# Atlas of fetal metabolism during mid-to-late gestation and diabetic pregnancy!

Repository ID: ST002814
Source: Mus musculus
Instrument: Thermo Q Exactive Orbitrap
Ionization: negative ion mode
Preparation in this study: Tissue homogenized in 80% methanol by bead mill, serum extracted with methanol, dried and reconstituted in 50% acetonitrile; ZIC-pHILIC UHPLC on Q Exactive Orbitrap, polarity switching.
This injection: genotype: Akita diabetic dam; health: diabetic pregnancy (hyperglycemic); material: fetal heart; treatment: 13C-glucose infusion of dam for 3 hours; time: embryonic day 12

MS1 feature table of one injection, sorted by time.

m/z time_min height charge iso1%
194.9954 8.91 7.4e4 - -
195.9678 8.91 5.6e4 - -
209.0190 8.91 5.6e4 - -
329.0537 8.91 2.9e4 - -
463.0615 8.91 2.8e4 - -
346.9751 8.91 2.7e4 - -
263.9409 8.91 2.7e4 - -
235.9605 8.91 2.5e4 - -
224.0186 8.91 2.3e4 - -
390.0960 8.91 2.2e4 - -
373.0795 8.91 2.1e4 - -
127.0748 8.91 1.6e4 - -
324.9808 8.91 1.5e4 - -
210.9852 8.91 1.5e4 - -
281.9514 8.91 1.4e4 - -
248.0776 8.91 1.2e4 - -
322.0429 8.96 1.7e5 1 11
296.0068 8.96 1.1e5 - -
237.9873 8.96 5.8e4 - -
260.1236 8.96 4.0e4 - -
267.9570 8.96 3.2e4 - -
408.1064 8.96 3.1e4 - -
336.0693 8.96 2.9e4 - -
182.9435 8.96 2.0e4 - -
246.0242 8.96 1.8e4 - -
167.0003 8.96 1.8e4 - -
88.0024 8.96 1.8e4 - -
219.9829 8.96 1.6e4 - -
400.9876 8.96 1.6e4 - -
317.0616 8.96 1.4e4 - -
320.0736 9.01 2.1e5 - -
400.0394 9.01 9.5e4 1 28
503.1593 9.01 4.3e4 - -
364.0374 9.01 3.5e4 - -
182.9954 9.01 3.4e4 - -
406.0596 9.01 3.1e4 - -
242.0504 9.01 3.0e4 - -
361.0054 9.01 2.9e4 - -
134.0097 9.01 2.5e4 - -
608.0520 9.01 2.2e4 - -
205.0338 9.01 1.8e4 - -
403.0493 9.01 1.7e4 - -
187.0596 9.01 1.1e4 - -
117.0086 9.07 1.9e5 - -
387.1156 9.07 1.4e5 1 16
359.1178 9.07 1.2e5 - -
133.0068 9.07 1.2e5 - -
342.0553 9.07 1.1e5 - -
422.0216 9.07 5.1e4 - -
610.1628 9.07 4.9e4 - -
122.9052 9.07 4.9e4 - -
133.0053 9.07 4.3e4 - -
283.0284 9.07 4.2e4 - -
364.0648 9.07 4.2e4 - -
185.0746 9.07 4.0e4 - -
349.1601 9.07 3.6e4 - -
334.1239 9.07 3.6e4 - -
259.9694 9.07 3.6e4 - -
132.9910 9.07 3.4e4 - -
222.0604 9.07 3.4e4 - -
183.0300 9.07 3.2e4 - -
245.1018 9.07 3.1e4 - -
367.1034 9.07 3.0e4 - -
133.0008 9.07 2.7e4 - -
261.0366 9.07 2.5e4 - -
215.0313 9.07 2.5e4 - -
281.9351 9.07 2.3e4 - -
328.0570 9.07 1.7e4 - -
125.0227 9.07 1.6e4 - -
188.0914 9.07 1.5e4 - -
133.0299 9.12 1.6e5 - -
140.9157 9.12 1.4e5 - -
163.0232 9.12 1.3e5 - -
201.0364 9.12 1.1e5 - -
236.9866 9.12 7.6e4 - -
281.0031 9.12 4.4e4 - -
277.0318 9.12 4.3e4 - -
467.0320 9.12 4.3e4 - -
560.1371 9.12 4.0e4 - -
235.0122 9.12 3.7e4 - -
135.0020 9.12 3.6e4 - -
241.0291 9.12 3.3e4 - -
321.0617 9.12 3.3e4 - -
132.9926 9.12 3.0e4 - -
245.0265 9.12 2.8e4 - -
134.0202 9.12 2.7e4 - -
190.9710 9.12 2.5e4 - -
219.0346 9.12 2.4e4 - -
72.9915 9.12 2.4e4 - -
629.1321 9.12 2.4e4 - -
182.0645 9.12 2.4e4 - -
336.9981 9.12 2.3e4 - -
235.9902 9.12 2.1e4 - -
165.0424 9.12 2.0e4 - -
228.0477 9.12 1.8e4 - -
285.0187 9.12 1.8e4 - -
113.0591 9.12 1.6e4 - -
287.0231 9.12 1.3e4 - -
238.9933 9.12 1.2e4 - -
424.0283 9.12 1.2e4 - -
71.0122 9.18 1.1e5 - -
118.0120 9.18 7.2e4 - -
192.0497 9.18 3.7e4 - -
519.0494 9.18 3.5e4 - -
154.9946 9.18 3.3e4 - -
182.9735 9.18 2.9e4 - -
299.0134 9.18 2.8e4 - -
72.0156 9.18 2.8e4 - -
205.0240 9.18 2.5e4 - -
393.0420 9.18 2.4e4 - -
176.0424 9.18 1.8e4 - -
314.9640 9.18 1.7e4 - -
521.0558 9.18 1.6e4 - -
282.2790 9.18 1.2e4 - -
141.0176 9.18 1.2e4 - -
91.0488 9.18 1.1e4 - -
294.0483 9.23 6.0e4 - -
414.0960 9.23 3.9e4 - -
295.0516 9.23 3.0e4 - -
82.0044 9.23 2.6e4 - -
525.0693 9.23 2.5e4 - -
211.0321 9.23 2.5e4 - -
229.0703 9.23 2.2e4 - -
360.0081 9.23 1.6e4 - -
169.0856 9.23 1.2e4 - -
292.0418 9.29 2.2e5 - -
290.0351 9.29 2.1e5 - -
291.0385 9.29 1.8e5 - -
293.0452 9.29 1.6e5 - -
168.9891 9.29 1.0e5 - -
200.9848 9.29 8.6e4 - -
198.0029 9.29 7.0e4 - -
146.0078 9.29 5.7e4 - -
171.9990 9.29 3.3e4 - -
296.0550 9.29 3.2e4 - -
165.0235 9.29 2.9e4 - -
387.0081 9.29 2.2e4 - -
162.0179 9.29 2.2e4 - -
99.0070 9.29 1.8e4 - -
253.0852 9.29 1.4e4 - -
121.0132 9.29 1.4e4 - -
158.0806 9.29 1.1e4 - -
406.0906 9.34 3.5e4 - -
497.0525 9.34 2.8e4 - -
535.0347 9.34 2.6e4 - -
135.0377 9.34 1.7e4 - -
320.0453 9.34 1.3e4 - -
289.1141 9.40 7.9e4 1 32
135.0458 9.40 6.5e4 - -
135.0336 9.40 4.8e4 - -
135.0695 9.40 4.2e4 - -
128.9837 9.40 3.8e4 - -
207.0446 9.40 3.5e4 - -
137.9800 9.40 3.4e4 - -
377.0110 9.40 3.3e4 - -
207.0234 9.40 3.1e4 - -
276.9694 9.40 2.9e4 - -
207.0051 9.40 2.6e4 - -
335.9991 9.40 2.1e4 - -
306.9381 9.40 2.1e4 - -
418.1009 9.40 2.1e4 - -
207.0926 9.40 2.1e4 - -
135.0073 9.40 2.0e4 - -
379.0168 9.40 1.5e4 - -
226.9948 9.40 1.1e4 - -
374.0745 9.40 1.1e4 - -
297.2420 9.40 9.1e3 - -
152.9846 9.45 1.8e5 - -
228.9952 9.45 1.6e5 - -
415.0347 9.45 1.6e5 1 15
570.0614 9.45 1.3e5 - -
258.9767 9.45 1.3e5 - -
282.0190 9.45 9.2e4 2 38
587.0274 9.45 7.8e4 1 42
423.0204 9.45 6.0e4 - -
307.1498 9.45 5.0e4 1 32
157.0100 9.45 3.9e4 - -
326.9717 9.45 3.5e4 - -
589.0339 9.45 3.3e4 - -
283.5240 9.45 3.1e4 - -
593.0474 9.45 3.0e4 - -
285.0290 9.45 2.8e4 - -
590.0374 9.45 2.8e4 - -
335.1557 9.45 2.8e4 - -
250.9773 9.45 2.5e4 - -
437.0164 9.45 2.3e4 - -
313.1699 9.45 2.1e4 - -
183.9999 9.45 2.1e4 - -
348.9536 9.45 1.9e4 - -
685.0034 9.45 1.7e4 - -
310.9868 9.45 1.7e4 - -
304.9903 9.45 1.6e4 - -
252.0173 9.45 1.4e4 - -
226.9525 9.45 1.2e4 - -
139.0132 9.51 1.1e5 - -
425.0787 9.51 8.2e4 - -
183.0029 9.51 7.6e4 - -
182.9354 9.51 7.3e4 - -
135.0106 9.51 7.2e4 - -
217.9725 9.51 6.1e4 - -
